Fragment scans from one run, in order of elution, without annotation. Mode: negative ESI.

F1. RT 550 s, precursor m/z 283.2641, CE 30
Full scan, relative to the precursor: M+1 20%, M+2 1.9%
{"peakList": [[59.0127,8.39],[157.0348,1.25],[201.0249,25.98],[283.2640,100.00]]}

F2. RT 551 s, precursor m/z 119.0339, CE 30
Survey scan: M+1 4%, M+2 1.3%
{"peakList": [[61.9872,100.00],[62.9087,37.89],[63.0241,31.25],[79.9562,36.99],[85.8902,34.50],[93.0335,33.89],[94.0288,62.11]]}

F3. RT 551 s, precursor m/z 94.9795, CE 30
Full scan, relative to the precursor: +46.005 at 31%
{"peakList": [[67.0178,1.55],[76.9689,100.00],[94.9796,46.29]]}

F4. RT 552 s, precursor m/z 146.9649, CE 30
{"peakList": [[61.9873,100.00],[106.9301,1.40],[119.0223,1.79],[146.9650,1.76]]}

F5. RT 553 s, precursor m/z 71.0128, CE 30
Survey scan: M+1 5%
{"peakList": [[53.0021,3.45],[68.9971,0.70],[71.0127,100.00]]}

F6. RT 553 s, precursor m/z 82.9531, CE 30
{"peakList": [[55.0177,0.61],[66.9581,3.41],[82.9531,100.00]]}

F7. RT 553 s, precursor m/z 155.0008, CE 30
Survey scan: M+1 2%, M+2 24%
{"peakList": [[58.9834,1.63],[59.0128,100.00],[59.0429,1.08]]}

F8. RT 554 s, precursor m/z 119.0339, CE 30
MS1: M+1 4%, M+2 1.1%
{"peakList": [[61.9873,47.95],[93.0335,43.51],[94.0287,100.00],[116.1414,35.64]]}

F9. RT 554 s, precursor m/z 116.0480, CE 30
{"peakList": [[89.0135,100.00]]}

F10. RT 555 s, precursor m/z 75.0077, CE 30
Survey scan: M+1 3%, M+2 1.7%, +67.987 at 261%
{"peakList": [[72.9920,5.26],[75.0077,100.00]]}

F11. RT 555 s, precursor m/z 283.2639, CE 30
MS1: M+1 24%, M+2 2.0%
{"peakList": [[59.0127,5.68],[103.0390,1.62],[157.0347,0.72],[201.0249,17.38],[283.2640,100.00]]}

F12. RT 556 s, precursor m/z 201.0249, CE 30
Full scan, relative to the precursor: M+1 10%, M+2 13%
{"peakList": [[59.0128,100.00],[61.9873,1.04],[157.0347,12.62],[159.0140,1.11],[201.0248,27.78]]}

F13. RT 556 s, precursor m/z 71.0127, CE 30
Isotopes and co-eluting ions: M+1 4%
{"peakList": [[53.0021,2.22],[57.9683,0.53],[71.0127,100.00]]}

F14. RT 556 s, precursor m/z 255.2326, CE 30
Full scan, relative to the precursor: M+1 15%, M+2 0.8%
{"peakList": [[61.9872,2.96],[75.0077,4.10],[154.9464,4.31],[172.9572,4.06],[236.9372,1.84],[255.2328,100.00]]}

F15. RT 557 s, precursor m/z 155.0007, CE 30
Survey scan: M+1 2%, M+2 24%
{"peakList": [[58.9834,1.78],[59.0127,100.00],[136.9357,1.04]]}

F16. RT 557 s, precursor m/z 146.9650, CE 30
{"peakList": [[57.9745,2.72],[61.9872,100.00],[146.9650,1.95]]}

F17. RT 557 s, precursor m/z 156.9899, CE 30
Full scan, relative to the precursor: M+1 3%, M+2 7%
{"peakList": [[59.0128,100.00],[61.0169,1.22],[112.9214,5.25]]}

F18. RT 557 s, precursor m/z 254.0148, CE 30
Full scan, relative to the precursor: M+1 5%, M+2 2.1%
{"peakList": [[61.9554,1.11],[61.9873,100.00]]}

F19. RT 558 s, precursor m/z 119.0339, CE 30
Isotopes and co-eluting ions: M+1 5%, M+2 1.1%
{"peakList": [[61.9873,95.65],[92.0100,48.88],[94.0288,100.00],[99.9568,50.34]]}

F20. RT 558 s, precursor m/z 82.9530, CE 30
{"peakList": [[66.9581,3.60],[82.9531,100.00]]}

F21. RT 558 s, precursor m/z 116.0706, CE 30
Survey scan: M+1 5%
{"peakList": [[89.0134,3.11],[116.0706,100.00]]}

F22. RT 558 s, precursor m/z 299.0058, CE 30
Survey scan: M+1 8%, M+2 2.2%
{"peakList": [[59.0127,20.57],[141.0033,1.11],[154.9465,1.20],[174.9917,14.33],[217.0025,100.00]]}

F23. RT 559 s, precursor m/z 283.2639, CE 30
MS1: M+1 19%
{"peakList": [[59.0127,6.79],[157.0352,0.86],[201.0250,21.35],[283.2640,100.00]]}

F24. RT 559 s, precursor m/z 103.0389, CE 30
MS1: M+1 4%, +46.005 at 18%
{"peakList": [[57.0334,15.64],[59.0127,100.00],[73.0284,5.88],[85.0284,1.25],[103.0390,43.77]]}

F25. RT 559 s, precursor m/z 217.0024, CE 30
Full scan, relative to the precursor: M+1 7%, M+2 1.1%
{"peakList": [[58.9831,1.07],[59.0127,100.00],[173.0125,4.90],[174.9917,45.24],[217.0026,37.94]]}

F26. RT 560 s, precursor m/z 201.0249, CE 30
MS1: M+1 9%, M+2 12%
{"peakList": [[59.0127,100.00],[157.0348,13.54],[159.0140,1.08],[201.0249,29.74]]}

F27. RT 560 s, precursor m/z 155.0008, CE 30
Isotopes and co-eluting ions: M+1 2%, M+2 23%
{"peakList": [[58.9834,1.16],[59.0127,100.00],[136.9358,1.50]]}

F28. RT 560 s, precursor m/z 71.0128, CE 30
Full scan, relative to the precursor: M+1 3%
{"peakList": [[51.0213,0.53],[53.0021,2.47],[68.9971,1.04],[69.0457,0.65],[71.0127,100.00]]}

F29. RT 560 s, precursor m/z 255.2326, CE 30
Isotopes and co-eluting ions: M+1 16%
{"peakList": [[61.9872,5.05],[154.9465,3.99],[172.9572,4.77],[194.9393,0.77],[236.9376,2.20],[255.2327,100.00]]}

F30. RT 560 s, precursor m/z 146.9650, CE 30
{"peakList": [[57.9745,1.16],[61.9872,100.00],[146.9651,3.81]]}

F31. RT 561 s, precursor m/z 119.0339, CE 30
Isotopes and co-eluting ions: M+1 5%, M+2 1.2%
{"peakList": [[50.4249,24.57],[51.8002,23.82],[56.1342,31.69],[61.9872,100.00],[65.5838,28.32],[66.0070,26.61],[76.5254,27.61],[80.1598,27.71],[94.0288,69.24]]}

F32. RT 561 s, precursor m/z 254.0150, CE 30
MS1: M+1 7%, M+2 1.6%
{"peakList": [[61.9872,100.00]]}

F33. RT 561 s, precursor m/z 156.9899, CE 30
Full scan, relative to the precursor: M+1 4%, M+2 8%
{"peakList": [[58.9834,1.09],[59.0128,100.00],[61.0170,1.46],[112.9214,5.04]]}

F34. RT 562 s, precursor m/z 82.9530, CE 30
{"peakList": [[66.9581,3.78],[82.9530,100.00]]}

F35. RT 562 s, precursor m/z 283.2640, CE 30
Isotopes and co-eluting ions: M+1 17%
{"peakList": [[59.0127,7.30],[157.0350,1.04],[178.9421,0.78],[201.0249,25.00],[283.2641,100.00]]}

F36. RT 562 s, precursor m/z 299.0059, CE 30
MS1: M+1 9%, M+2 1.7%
{"peakList": [[59.0127,21.50],[174.9917,15.28],[201.0249,1.42],[217.0026,100.00]]}

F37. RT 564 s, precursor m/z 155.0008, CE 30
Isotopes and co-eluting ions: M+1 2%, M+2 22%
{"peakList": [[58.9834,1.16],[59.0127,100.00],[136.9358,1.20]]}

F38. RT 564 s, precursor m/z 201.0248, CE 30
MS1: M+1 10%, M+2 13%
{"peakList": [[58.9834,1.01],[59.0127,100.00],[157.0348,12.45],[159.0141,1.31],[201.0249,30.27]]}

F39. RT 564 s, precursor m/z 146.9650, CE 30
{"peakList": [[61.9556,1.37],[61.9872,100.00],[62.0180,1.21],[62.0196,1.27],[146.9651,2.55]]}

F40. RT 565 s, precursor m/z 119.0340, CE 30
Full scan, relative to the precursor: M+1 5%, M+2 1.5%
{"peakList": [[53.9553,28.25],[61.9873,100.00],[79.9565,36.62],[94.0287,74.22]]}

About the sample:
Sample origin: Mus musculus
MS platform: Thermo Q Exactive HF-X Orbitrap
Sample: material: Liver; genotype: wild type; method: HILIC negative mode; extract: acetonitrile/methanol/water 4/4/2; treatment: fed (control); chromatography: HILIC; Merck ZIC-HILIC (2.1x100 mm, 3.5 μm)
Data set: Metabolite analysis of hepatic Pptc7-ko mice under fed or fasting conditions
